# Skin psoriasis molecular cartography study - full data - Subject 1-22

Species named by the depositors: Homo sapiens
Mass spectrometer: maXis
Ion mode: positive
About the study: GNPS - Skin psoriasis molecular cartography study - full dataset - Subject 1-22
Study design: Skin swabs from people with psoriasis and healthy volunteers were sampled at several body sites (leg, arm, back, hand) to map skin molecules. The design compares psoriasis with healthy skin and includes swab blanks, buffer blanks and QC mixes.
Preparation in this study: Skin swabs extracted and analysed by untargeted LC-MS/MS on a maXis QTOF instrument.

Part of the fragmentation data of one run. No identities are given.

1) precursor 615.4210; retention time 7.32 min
{"ions": {"99.0463": 3562,"102.0623": 3162,"111.0778": 2932,"123.1185": 3162,"125.0917": 3103,"135.0014": 3218,"140.0720": 3047,"154.1271": 3103,"165.0959": 3447,"182.0252": 3850,"187.0943": 3562,"201.1740": 2932,"217.2093": 3506,"245.1449": 3506,"265.1575": 2932,"283.2705": 2932,"285.1842": 3218,"341.2550": 3047,"345.2438": 3794,"415.2039": 3850,"425.3265": 3162,"427.3547": 3391,"455.7484": 3047,"472.3247": 2988,"583.3177": 2988,"595.4463": 2932,"612.8896": 3276,"615.4200": 10000}}

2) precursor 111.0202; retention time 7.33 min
{"ions": {"91.0305": 10000,"91.9127": 2563,"97.0327": 6284,"99.0157": 8076,"99.0918": 1794,"100.0321": 9741}}

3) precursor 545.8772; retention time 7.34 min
{"ions": {"89.0629": 6274,"97.1032": 7236,"124.0866": 6807,"131.0772": 5747,"168.1084": 7979,"209.1158": 6914,"249.1531": 5957,"252.1620": 5425,"257.1935": 6807,"269.2031": 5317,"333.2070": 7021,"342.1886": 7021,"375.7346": 6597,"379.3539": 5747,"389.2445": 6274,"415.8039": 6382,"419.2078": 6064,"436.7887": 6172,"442.2357": 6064,"509.3868": 5317,"529.4052": 6274,"530.3661": 5850,"534.8760": 5215,"535.3796": 8936,"537.8733": 7871,"543.3320": 9150,"543.9161": 5425,"545.8727": 10000}}

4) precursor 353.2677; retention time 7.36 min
{"ions": {"77.0044": 1985,"131.0897": 2803,"167.1406": 1556,"176.0960": 2062,"179.0816": 2529,"219.0620": 1478,"224.8968": 1674,"242.2820": 2024,"263.2285": 1323,"286.9866": 1284,"305.2798": 1985,"322.6509": 1012,"325.1446": 2373,"331.2996": 1556,"331.3286": 2373,"332.3063": 2101,"335.2991": 1168,"338.3398": 2062,"351.2463": 856,"351.2947": 1750,"353.2703": 10000}}

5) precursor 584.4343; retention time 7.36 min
{"ions": {"92.0595": 3367,"117.0907": 2654,"133.0820": 4133,"141.1281": 3113,"156.1079": 2908,"197.2208": 2856,"203.1838": 3521,"246.9177": 3264,"249.1468": 2245,"249.1813": 2959,"256.2570": 2296,"262.2586": 3521,"327.1839": 2856,"371.2281": 2449,"379.1022": 2551,"381.1642": 2805,"385.3089": 2194,"409.3392": 2347,"411.7479": 3674,"419.3339": 2245,"428.3582": 2296,"450.1807": 2449,"466.2613": 2347,"473.2932": 3164,"485.3313": 3215,"563.3693": 3062,"567.4629": 2654,"584.4348": 10000}}

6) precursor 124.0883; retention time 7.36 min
{"ions": {"90.5228": 3711,"98.3452": 3181,"100.0301": 4546,"124.0893": 10000}}

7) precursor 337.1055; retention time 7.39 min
{"ions": {"147.1133": 7143,"171.9760": 2428,"177.0708": 6141,"233.1609": 6855,"290.9608": 10000,"295.2320": 7857,"308.2010": 8998,"312.6774": 9429,"319.2652": 7287,"335.1864": 3571}}

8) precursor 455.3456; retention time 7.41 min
{"ions": {"89.0666": 4468,"97.1012": 4185,"103.0770": 5176,"113.1343": 4609,"117.1014": 3901,"121.1042": 4893,"123.1163": 4255,"133.0862": 7944,"144.0721": 5532,"145.0996": 4680,"146.0927": 6030,"176.1460": 4043,"177.1169": 3972,"188.1090": 10000,"193.0884": 4822,"197.2314": 4963,"204.1086": 3901,"210.1135": 6455,"232.1280": 4609,"254.3131": 4326,"296.1856": 4468,"301.2880": 4468,"340.2077": 5317,"341.2110": 4114,"348.7259": 7236,"351.2126": 4043,"447.3264": 8228,"449.3029": 7729}}

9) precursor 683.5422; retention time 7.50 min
{"ions": {"121.1040": 2883,"133.1048": 3118,"142.0552": 3765,"183.1129": 3293,"194.1643": 3999,"201.0864": 3293,"217.1740": 3235,"227.1230": 3000,"231.1251": 3589,"243.1242": 3176,"276.1587": 3000,"313.2185": 2883,"325.2303": 2942,"338.0892": 3823,"353.2674": 10000,"354.2653": 6001,"355.2662": 3235,"371.7909": 2942,"406.2676": 2942,"409.2985": 3589,"437.3201": 2825,"467.3303": 3765,"512.2648": 3293,"527.3665": 3059,"587.2369": 3352,"651.4719": 2942,"680.4539": 3411,"681.4024": 8765}}

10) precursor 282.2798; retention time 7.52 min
{"ions": {"97.1050": 8223,"114.0940": 8999,"137.0602": 4666,"146.8961": 4333,"152.0829": 8779,"167.1352": 3110,"212.2163": 5225,"226.2251": 4778,"229.0896": 7666,"231.9055": 3667,"241.9013": 6445,"247.2423": 5225,"282.2818": 10000}}

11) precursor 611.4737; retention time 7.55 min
{"ions": {"133.0839": 3840,"134.0882": 2091,"140.0706": 2244,"153.1684": 2891,"193.1216": 2244,"220.1784": 2091,"221.1379": 2395,"283.2570": 4487,"303.2302": 2357,"306.8236": 2091,"322.7042": 2433,"327.1979": 3232,"337.1213": 2472,"344.1511": 2244,"372.3815": 2167,"415.2579": 3003,"427.8272": 2244,"442.2185": 2167,"463.2951": 2433,"493.3448": 2510,"507.3410": 2167,"569.3582": 2129,"579.4246": 2244,"595.3984": 2129,"602.3830": 2357,"607.1740": 2510,"609.4135": 3801,"611.4796": 10000}}

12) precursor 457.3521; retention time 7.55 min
{"ions": {"97.1033": 3069,"121.0668": 2351,"123.1207": 2231,"135.1134": 2271,"153.0918": 2311,"170.1221": 1873,"173.0542": 1913,"175.1106": 2191,"189.1637": 2231,"190.1630": 1793,"191.1072": 2668,"193.0938": 2032,"229.1528": 2072,"262.7254": 2271,"291.2148": 1793,"315.2625": 1753,"330.8218": 1753,"341.2291": 2471,"352.3086": 1753,"362.3115": 2231,"363.3263": 1832,"383.2859": 1713,"443.3503": 3027,"445.3385": 1952,"451.3451": 1793,"453.3408": 1832,"455.3399": 3865,"457.3494": 10000}}
